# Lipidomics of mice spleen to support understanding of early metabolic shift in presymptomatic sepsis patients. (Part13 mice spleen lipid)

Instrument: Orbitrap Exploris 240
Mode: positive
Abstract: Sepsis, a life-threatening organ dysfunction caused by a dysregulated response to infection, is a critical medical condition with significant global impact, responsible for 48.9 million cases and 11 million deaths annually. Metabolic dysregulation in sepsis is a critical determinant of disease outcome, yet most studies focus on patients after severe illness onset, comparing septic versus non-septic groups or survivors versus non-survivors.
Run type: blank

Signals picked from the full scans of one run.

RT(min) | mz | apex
19.44 | 1008.730 | 5.6e4
19.44 | 803.921 | 5.3e4
19.44 | 520.436 | 4.8e4
19.44 | 410.856 | 4.8e4
19.45 | 806.591 | 8.1e4
19.45 | 818.100 | 8.0e4
19.45 | 775.565 | 7.6e4
19.45 | 760.548 | 7.0e4
19.45 | 604.456 | 6.0e4
19.45 | 953.376 | 5.8e4
19.46 | 760.057 | 8.3e4
19.46 | 909.555 | 6.9e4
19.46 | 726.531 | 6.4e4
19.46 | 792.572 | 6.1e4
19.46 | 830.610 | 6.0e4
19.46 | 952.702 | 5.7e4
19.46 | 579.362 | 4.8e4
19.46 | 953.582 | 4.7e4
19.46 | 795.585 | 4.7e4
19.46 | 972.054 | 4.6e4
19.46 | 705.519 | 4.6e4
19.48 | 820.601 | 9.7e4
19.48 | 590.551 | 6.6e4
19.49 | 927.688 | 8.3e4
19.49 | 817.943 | 8.2e4
19.49 | 682.514 | 7.0e4
19.49 | 425.364 | 5.6e4
19.49 | 794.082 | 5.1e4
19.50 | 372.244 | 1.1e5
19.50 | 881.647 | 6.1e4
19.50 | 631.393 | 5.9e4
19.51 | 776.573 | 1.2e5
19.51 | 786.577 | 7.5e4
19.51 | 1080.792 | 5.5e4
19.51 | 789.078 | 5.2e4
19.51 | 849.631 | 4.9e4
19.52 | 662.833 | 1.2e5
19.52 | 898.667 | 7.4e4
19.52 | 784.243 | 7.3e4
19.52 | 876.636 | 7.2e4
